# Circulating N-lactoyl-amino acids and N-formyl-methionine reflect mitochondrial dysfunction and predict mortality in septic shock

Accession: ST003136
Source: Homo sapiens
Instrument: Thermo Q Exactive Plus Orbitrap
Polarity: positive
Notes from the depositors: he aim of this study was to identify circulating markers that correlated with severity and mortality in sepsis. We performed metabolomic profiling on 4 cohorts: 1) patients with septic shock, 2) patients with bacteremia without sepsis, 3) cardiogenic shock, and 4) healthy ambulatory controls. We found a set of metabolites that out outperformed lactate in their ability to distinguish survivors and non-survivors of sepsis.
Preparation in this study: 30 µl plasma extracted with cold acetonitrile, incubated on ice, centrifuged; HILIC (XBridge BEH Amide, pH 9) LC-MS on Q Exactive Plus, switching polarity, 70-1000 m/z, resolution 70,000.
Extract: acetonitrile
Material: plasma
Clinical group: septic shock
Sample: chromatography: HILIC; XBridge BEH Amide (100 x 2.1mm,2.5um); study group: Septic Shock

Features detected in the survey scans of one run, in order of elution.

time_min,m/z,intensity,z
3.24,588.228,1.1e5,-
3.24,722.422,8.2e4,-
3.24,180.065,6.9e4,-
3.26,114.053,9.3e5,-
3.26,112.050,5.8e5,-
3.26,631.228,3.2e5,-
3.26,86.071,3.2e5,-
3.26,99.043,2.1e5,-
3.26,155.093,2.0e5,-
3.26,547.679,1.6e5,3
3.26,256.140,1.2e5,-
3.26,86.070,9.8e4,-
3.26,71.048,8.5e4,-
3.28,234.090,1.2e5,-
3.28,397.174,8.3e4,-
3.28,454.292,7.5e4,-
3.28,610.366,6.6e4,-
3.29,279.131,6.7e5,-
3.29,80.049,5.8e5,-
3.29,258.108,2.9e5,-
3.29,760.289,2.4e5,-
3.29,302.196,1.9e5,-
3.29,627.392,1.0e5,-
3.29,364.161,8.3e4,-
3.29,415.318,6.9e4,-
3.31,547.304,3.9e5,1
3.31,284.185,1.3e5,-
3.31,577.365,1.3e5,-
3.31,398.181,1.1e5,-
3.31,577.030,7.0e4,-
3.33,425.189,1.2e5,-
3.33,79.228,5.4e4,-
3.35,330.227,2.9e5,-
3.37,475.170,6.2e5,1
3.37,114.107,3.0e5,-
3.37,167.069,2.1e5,-
3.37,134.081,1.7e5,-
3.37,449.336,1.4e5,-
3.39,312.130,9.7e5,1
3.39,175.071,2.8e5,-
